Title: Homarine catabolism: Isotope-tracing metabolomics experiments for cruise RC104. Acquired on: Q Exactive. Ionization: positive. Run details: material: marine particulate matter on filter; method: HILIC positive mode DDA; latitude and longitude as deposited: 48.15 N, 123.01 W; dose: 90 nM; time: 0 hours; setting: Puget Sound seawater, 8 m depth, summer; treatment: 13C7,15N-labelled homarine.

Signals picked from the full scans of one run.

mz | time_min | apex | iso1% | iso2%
310.9059 | 24.12 | 2.7e4 | - | -
351.8992 | 24.12 | 1.5e4 | - | -
326.8835 | 24.14 | 4.9e4 | - | -
165.0303 | 24.14 | 3.8e4 | - | -
425.8521 | 24.14 | 2.8e4 | - | -
102.5356 | 24.14 | 2.3e4 | - | -
188.9788 | 24.14 | 2.1e4 | - | -
117.0660 | 24.16 | 3.8e4 | - | -
304.2478 | 24.16 | 3.4e4 | - | -
78.9562 | 24.16 | 2.7e4 | - | -
114.9680 | 24.16 | 2.2e4 | - | -
86.0799 | 24.16 | 2.2e4 | - | -
205.9348 | 24.16 | 2.2e4 | - | -
214.9019 | 24.16 | 2.1e4 | - | -
130.0973 | 24.16 | 2.0e4 | - | -
96.0448 | 24.18 | 2.7e4 | - | -
189.9755 | 24.18 | 2.3e4 | - | -
246.9112 | 24.20 | 3.7e4 | - | -
286.9241 | 24.20 | 3.3e4 | - | -
548.8140 | 24.20 | 2.8e4 | - | -
128.9735 | 24.20 | 2.4e4 | - | -
592.8157 | 24.20 | 2.1e4 | - | -
392.8551 | 24.21 | 4.2e4 | - | -
111.0555 | 24.21 | 2.7e4 | - | -
128.0819 | 24.21 | 2.7e4 | - | -
124.0969 | 24.21 | 2.7e4 | - | -
142.0038 | 24.23 | 4.4e4 | - | -
226.9043 | 24.23 | 3.4e4 | - | -
206.9432 | 24.23 | 3.2e4 | - | -
107.0705 | 24.23 | 2.5e4 | - | -
120.0238 | 24.23 | 2.4e4 | - | -
209.9725 | 24.23 | 2.1e4 | - | -
77.0392 | 24.25 | 4.8e4 | - | -
654.8156 | 24.25 | 3.3e4 | - | -
88.0956 | 24.25 | 3.0e4 | - | -
93.0218 | 24.25 | 2.1e4 | - | -
99.0920 | 24.25 | 1.7e4 | - | -
402.8627 | 24.27 | 4.8e4 | - | -
112.0870 | 24.27 | 4.1e4 | - | -
228.9406 | 24.27 | 3.2e4 | - | -
300.9042 | 24.27 | 3.2e4 | - | -
312.9074 | 24.27 | 3.0e4 | - | -
136.0215 | 24.27 | 3.0e4 | - | -
92.5416 | 24.27 | 2.2e4 | - | -
75.0640 | 24.28 | 3.6e4 | - | -
142.0974 | 24.28 | 3.4e4 | - | -
227.9398 | 24.28 | 3.0e4 | - | -
186.9119 | 24.30 | 4.1e4 | - | -
292.8761 | 24.30 | 3.8e4 | - | -
163.9961 | 24.30 | 3.0e4 | - | -
480.8473 | 24.30 | 2.8e4 | - | -
234.0769 | 24.31 | 4.3e4 | - | -
96.0812 | 24.31 | 4.0e4 | - | -
126.0775 | 24.33 | 3.8e4 | - | -
426.8681 | 24.33 | 2.8e4 | - | -
812.3013 | 24.35 | 3.6e4 | - | -
413.8666 | 24.36 | 4.8e4 | - | -
79.0184 | 24.36 | 3.5e4 | - | -
549.3652 | 24.38 | 5.0e4 | - | -
137.0821 | 24.38 | 4.9e4 | - | -
603.8155 | 24.38 | 2.8e4 | - | -
114.0664 | 24.38 | 2.5e4 | - | -
187.9471 | 24.39 | 4.7e4 | - | -
245.9271 | 24.39 | 3.8e4 | - | -
458.8655 | 24.39 | 3.7e4 | - | -
94.0655 | 24.39 | 3.5e4 | - | -
335.9137 | 24.39 | 3.0e4 | - | -
269.9421 | 24.39 | 2.7e4 | - | -
113.0711 | 24.41 | 4.6e4 | - | -
425.8528 | 24.41 | 4.2e4 | - | -
80.9484 | 24.41 | 4.1e4 | - | -
62.9916 | 24.41 | 3.0e4 | - | -
125.0710 | 24.43 | 3.5e4 | - | -
656.8337 | 24.43 | 3.2e4 | - | -
219.0472 | 24.44 | 4.8e4 | - | -
129.0908 | 24.44 | 4.4e4 | - | -
123.6947 | 24.44 | 3.8e4 | - | -
561.8226 | 24.44 | 3.0e4 | - | -
99.0556 | 24.45 | 4.9e4 | - | -
250.0506 | 24.45 | 4.4e4 | - | -
212.0738 | 24.47 | 4.9e4 | - | -
116.0820 | 24.47 | 4.8e4 | - | -
110.0715 | 24.47 | 4.3e4 | - | -
254.9319 | 24.47 | 3.0e4 | - | -
115.0868 | 24.47 | 2.9e4 | - | -
128.8181 | 24.49 | 4.4e4 | - | -
117.1024 | 24.49 | 3.8e4 | - | -
105.0450 | 24.50 | 4.5e4 | - | -
122.0713 | 24.50 | 4.3e4 | - | -
123.6716 | 24.50 | 3.7e4 | - | -
129.0567 | 24.52 | 4.5e4 | - | -
253.9315 | 24.53 | 3.6e4 | - | -
454.8422 | 24.55 | 4.2e4 | - | -
525.8991 | 24.55 | 2.9e4 | - | -
742.7422 | 24.56 | 4.8e4 | - | -
608.7936 | 24.56 | 3.6e4 | - | -
455.8451 | 24.58 | 4.6e4 | - | -
593.8322 | 24.58 | 4.4e4 | - | -
235.8513 | 24.58 | 4.3e4 | - | -
123.7161 | 24.58 | 3.8e4 | - | -
425.8519 | 24.59 | 4.8e4 | - | -
294.9121 | 24.61 | 4.1e4 | - | -
145.9799 | 24.62 | 3.6e4 | - | -
755.8118 | 24.63 | 4.4e4 | - | -
637.7812 | 24.65 | 5.0e4 | - | -
655.3304 | 24.65 | 4.6e4 | - | -
736.8367 | 24.65 | 4.5e4 | - | -
458.8653 | 24.65 | 4.0e4 | - | -
290.8838 | 24.67 | 4.1e4 | - | -
360.8836 | 24.68 | 5.0e4 | - | -
212.0738 | 24.68 | 4.5e4 | - | -
292.8758 | 24.70 | 4.0e4 | - | -
531.8314 | 24.71 | 4.5e4 | - | -
128.9880 | 24.71 | 3.8e4 | - | -
116.0820 | 24.76 | 4.6e4 | - | -
123.6711 | 24.76 | 4.3e4 | - | -
116.0021 | 24.78 | 4.6e4 | - | -
360.8837 | 24.78 | 4.6e4 | - | -
62.9733 | 24.78 | 3.8e4 | - | -
62.8533 | 24.80 | 4.6e4 | - | -
895.7837 | 24.82 | 5.0e4 | - | -
682.8224 | 24.85 | 4.2e4 | - | -
118.0864 | 24.88 | 4.6e4 | - | -
